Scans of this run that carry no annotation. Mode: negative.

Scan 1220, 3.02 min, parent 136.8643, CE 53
  Peak m/z  intensity
=====================
    52.980         10
    65.999         27
    79.958         32
    91.990         18
    93.036         19
    99.927         39
   136.864        100

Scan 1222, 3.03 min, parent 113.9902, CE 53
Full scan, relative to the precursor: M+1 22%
  Peak m/z  intensity
=====================
    68.996        100
    69.999         83
    76.083         13
   106.094         13

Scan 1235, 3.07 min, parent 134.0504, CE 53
  Peak m/z  intensity
=====================
    79.958         23
    80.966        100
    90.011         28
    99.927         26
   104.931         19
   134.050         65

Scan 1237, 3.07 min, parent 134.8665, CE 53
  Peak m/z  intensity
=====================
    51.989          3
    90.993          4
    91.991          6
    99.927         44
   134.867        100

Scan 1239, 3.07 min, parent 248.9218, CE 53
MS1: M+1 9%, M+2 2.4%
  Peak m/z  intensity
=====================
    61.988         32
    83.109         10
    91.991         16
    99.927        100
   115.923         15
   137.895         11

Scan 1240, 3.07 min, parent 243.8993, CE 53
  Peak m/z  intensity
=====================
    61.988        100
    89.927          3
    91.991          6
    99.927          3
   158.945          3
   243.901          4

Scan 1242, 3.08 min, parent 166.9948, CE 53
  Peak m/z  intensity
=====================
    57.058         11
    68.996        100
    95.045         12
   120.920         14
   132.869         42

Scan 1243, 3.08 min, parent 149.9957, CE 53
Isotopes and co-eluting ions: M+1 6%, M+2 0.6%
  Peak m/z  intensity
=====================
    91.992        100
   106.753         83
   114.962         79

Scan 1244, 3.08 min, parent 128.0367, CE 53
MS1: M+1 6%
  Peak m/z  intensity
=====================
    50.776         39
    82.649         44
    85.357         44
    91.212         45
   100.011         45
   105.121         42
   128.037        100

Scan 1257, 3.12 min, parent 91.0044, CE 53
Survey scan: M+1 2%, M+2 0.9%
  Peak m/z  intensity
=====================
    64.023         85
    66.954        100
    78.450         91

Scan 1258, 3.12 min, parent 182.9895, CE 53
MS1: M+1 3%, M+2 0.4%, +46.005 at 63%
  Peak m/z  intensity
=====================
    68.996        100
   112.987         29

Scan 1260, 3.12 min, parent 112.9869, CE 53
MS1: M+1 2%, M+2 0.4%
  Peak m/z  intensity
=====================
    68.996        100
   112.987          4

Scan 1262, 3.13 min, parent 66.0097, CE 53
  Peak m/z  intensity
=====================
    54.955          1
    66.010        100

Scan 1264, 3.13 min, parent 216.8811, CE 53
  Peak m/z  intensity
=====================
    61.988        100
    99.927         10
   101.065          4
   116.930          9
   121.087          5
   124.893         25
   178.905          6
   193.828          5

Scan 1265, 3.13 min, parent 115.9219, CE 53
  Peak m/z  intensity
=====================
    55.703         15
    66.743         16
    91.992         31
    95.435         20
    99.927        100
   103.470         20
   115.922         20

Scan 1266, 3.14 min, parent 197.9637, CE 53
  Peak m/z  intensity
=====================
    52.025          6
    61.988        100
    68.996         30
    91.992          9
   160.844         12
   162.841         47
   175.131          8

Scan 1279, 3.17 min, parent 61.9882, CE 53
  Peak m/z  intensity
=====================
    61.988        100

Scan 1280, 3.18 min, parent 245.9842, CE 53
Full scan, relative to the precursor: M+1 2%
  Peak m/z  intensity
=====================
    61.988        100

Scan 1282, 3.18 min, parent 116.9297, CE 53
  Peak m/z  intensity
=====================
    99.927        100
   116.930         52

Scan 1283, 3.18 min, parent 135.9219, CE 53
  Peak m/z  intensity
=====================
    61.988        100
    65.015          7
    87.929          6
    91.991         14
   100.927         10

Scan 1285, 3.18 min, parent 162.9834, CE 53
  Peak m/z  intensity
=====================
    61.988        100
   118.994          5

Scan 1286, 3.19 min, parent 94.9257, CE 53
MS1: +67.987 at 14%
  Peak m/z  intensity
=====================
    57.983         65
    59.925         69
    83.993         71
    91.990         74
    94.926        100

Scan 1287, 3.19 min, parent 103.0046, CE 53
  Peak m/z  intensity
=====================
    59.014        100
    61.988         69
    91.992         33

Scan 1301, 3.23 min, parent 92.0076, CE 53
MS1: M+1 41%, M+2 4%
  Peak m/z  intensity
=====================
    58.181         72
    65.045         75
    67.111         89
    75.797         90
    77.388         80
    82.307        100

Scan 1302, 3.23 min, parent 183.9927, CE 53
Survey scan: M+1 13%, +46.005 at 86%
  Peak m/z  intensity
=====================
    68.996        100
    69.999         49
    91.991          4
   112.987          8
   113.990         27

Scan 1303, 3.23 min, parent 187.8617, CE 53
  Peak m/z  intensity
=====================
    61.988        100
    91.992          9
   141.869         57
   148.080          5
   159.880         38
   187.862          8

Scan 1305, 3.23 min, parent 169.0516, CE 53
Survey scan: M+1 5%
  Peak m/z  intensity
=====================
    71.014         45
    83.014         35
    85.030         38
   132.869         37
   134.867        100
   160.917         30
   169.052         40

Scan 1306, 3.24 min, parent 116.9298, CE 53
  Peak m/z  intensity
=====================
    57.744          7
    66.010         10
    76.501          8
    80.528          7
    91.992         16
    98.835          8
   100.927        100

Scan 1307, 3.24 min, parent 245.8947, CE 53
  Peak m/z  intensity
=====================
    61.988        100

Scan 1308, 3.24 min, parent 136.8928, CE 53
  Peak m/z  intensity
=====================
    65.998         32
    79.958         21
    83.094         23
    93.035         32
    99.927         38
   136.893        100

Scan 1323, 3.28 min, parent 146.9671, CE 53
  Peak m/z  intensity
=====================
    61.988        100

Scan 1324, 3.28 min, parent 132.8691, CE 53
  Peak m/z  intensity
=====================
    68.996         98
    72.993          4
    75.901          4
    78.996          5
    84.906          4
    97.932          4
    99.927          6
   112.987         16
   115.922          8
   118.833          4
   120.123          6
   121.028          4
   125.052          4
   129.947          4
   132.869        100

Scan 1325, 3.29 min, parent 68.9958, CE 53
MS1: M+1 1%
  Peak m/z  intensity
=====================
    56.782         91
    56.849         81
    56.852        100
    57.304         85
    62.560        100

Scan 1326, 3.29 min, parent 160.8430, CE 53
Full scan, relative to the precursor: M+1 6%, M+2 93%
  Peak m/z  intensity
=====================
    75.977          9
    91.992         12
   128.993         11
   160.843        100

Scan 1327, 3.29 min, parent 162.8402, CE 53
  Peak m/z  intensity
=====================
    61.988        100
   116.922          3
   118.994          7
   162.840         22

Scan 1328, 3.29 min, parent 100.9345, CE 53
  Peak m/z  intensity
=====================
    91.989         27
    91.994         31
   100.935        100

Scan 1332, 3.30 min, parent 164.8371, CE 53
  Peak m/z  intensity
=====================
    61.988         64
    67.957         17
    91.991         20
   164.837        100

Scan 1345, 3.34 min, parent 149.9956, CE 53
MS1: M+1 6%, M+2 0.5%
  Peak m/z  intensity
=====================
    69.922         12
    80.040         11
   106.006         44
   149.996        100

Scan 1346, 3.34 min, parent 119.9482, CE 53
  Peak m/z  intensity
=====================
    61.988        100

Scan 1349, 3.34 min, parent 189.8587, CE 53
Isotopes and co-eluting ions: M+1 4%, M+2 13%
  Peak m/z  intensity
=====================
    61.988        100
   143.866         52
   161.877         33
   189.860          6

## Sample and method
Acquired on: Thermo Q Exactive Orbitrap
Run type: blank
Study: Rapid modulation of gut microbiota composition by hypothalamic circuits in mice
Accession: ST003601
